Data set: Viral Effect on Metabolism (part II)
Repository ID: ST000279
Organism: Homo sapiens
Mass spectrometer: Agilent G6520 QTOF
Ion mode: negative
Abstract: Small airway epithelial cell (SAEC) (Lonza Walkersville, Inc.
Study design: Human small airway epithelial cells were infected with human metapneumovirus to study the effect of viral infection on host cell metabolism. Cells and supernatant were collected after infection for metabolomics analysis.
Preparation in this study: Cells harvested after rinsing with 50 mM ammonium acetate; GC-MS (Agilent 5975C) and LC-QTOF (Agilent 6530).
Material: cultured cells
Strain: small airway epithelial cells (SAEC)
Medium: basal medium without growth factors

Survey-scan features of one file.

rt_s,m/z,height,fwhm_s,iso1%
1622,437.263,1.3e3,11,-
1622,337.233,1.2e3,30,-
1622,515.286,1.2e3,30,-
1622,491.287,1.2e3,17,-
1622,268.156,1.1e3,54,-
1622,401.280,1.1e3,13,-
1623,487.289,2.4e3,13,-
1623,462.290,1.8e3,6,-
1623,490.299,1.5e3,9,-
1623,311.169,1.4e3,30,-
1623,279.233,1.1e3,16,-
1623,495.288,1.0e3,7,-
1624,262.075,2.1e3,121,-
1624,511.285,1.5e3,17,-
1624,457.287,1.5e3,22,-
1624,470.252,1.4e3,15,-
1624,514.299,1.3e3,11,-
1624,350.111,1.3e3,42,-
1624,481.304,9.9e2,27,-
1625,297.154,2.1e3,14,-
1625,321.205,1.6e3,11,-
1625,470.258,1.5e3,19,-
1625,263.040,1.4e3,39,-
1625,194.981,1.3e3,28,-
1625,237.092,1.2e3,23,-
1625,502.347,1.1e3,24,-
1625,478.319,1.0e3,9,-
1626,464.289,1.2e3,6,-
1627,487.283,2.1e3,31,-
1627,420.255,1.3e3,7,-
1627,195.037,1.3e3,50,-
1627,783.442,1.1e3,34,-
1627,138.020,9.8e2,8,-
1628,178.984,1.3e3,41,-
1628,548.284,9.8e2,12,-
1628,521.303,9.6e2,41,-
1629,176.937,1.2e3,16,-
1629,235.108,1.1e3,9,-
1629,350.108,1.1e3,23,-
1629,359.200,1.0e3,19,-
1630,220.065,2.0e3,242,-
1630,171.104,1.0e3,30,-
1632,334.146,1.5e3,58,-
1632,214.915,1.2e3,12,-
1632,430.251,1.1e3,28,-
1632,168.965,1.1e3,8,-
1632,388.133,1.0e3,70,-
1633,471.273,1.2e3,24,-
1633,276.050,1.1e3,27,-
1634,514.292,1.2e3,22,-
1635,312.987,2.9e3,318,28
1635,419.261,1.4e3,12,-
1635,248.053,1.1e3,23,-
1636,462.289,1.2e3,17,-
1636,215.038,1.1e3,22,-
1636,287.044,1.0e3,38,-
1637,417.266,1.4e3,18,-
1637,477.329,1.3e3,13,-
1638,584.330,1.1e3,9,-
1638,375.191,1.1e3,40,-
1638,352.854,9.6e2,16,-
1639,361.190,1.3e3,147,-
1639,276.047,1.2e3,7,-
1639,593.339,1.0e3,32,-
1640,336.897,2.1e3,6,-
1640,263.104,1.3e3,56,-
1641,236.175,1.0e3,17,-
1642,446.271,1.3e3,58,-
1642,406.249,9.8e2,27,-
1642,650.420,9.6e2,5,-
1643,205.054,2.4e3,396,-
1643,391.246,1.7e3,47,-
1643,307.016,1.5e3,9,-
1643,237.090,1.1e3,18,-
1644,351.095,2.6e3,113,-
1644,326.026,1.0e3,13,-
1645,470.253,1.4e3,13,-
1645,194.980,1.1e3,53,-
1645,409.280,1.0e3,8,-
1645,276.050,9.9e2,7,-
1646,132.997,2.5e3,202,-
1646,514.673,1.2e3,24,-
1646,474.276,1.1e3,5,-
1648,418.250,1.5e3,11,-
1648,419.266,1.2e3,10,-
1648,610.351,1.1e3,61,-
1649,180.994,1.9e3,69,-
1649,417.270,1.6e3,20,-
1649,443.095,9.9e2,21,-
1651,487.281,1.7e3,12,-
1651,383.120,1.2e3,73,-
1652,318.148,1.6e3,301,-
1652,176.931,1.0e3,12,-
1652,263.101,1.0e3,11,-
1653,345.088,2.0e3,204,-
1653,624.397,1.2e3,34,-
1654,352.087,9.9e2,12,-
1655,274.054,2.9e3,104,-
1655,286.101,1.9e3,76,-
1655,311.169,1.0e3,44,-
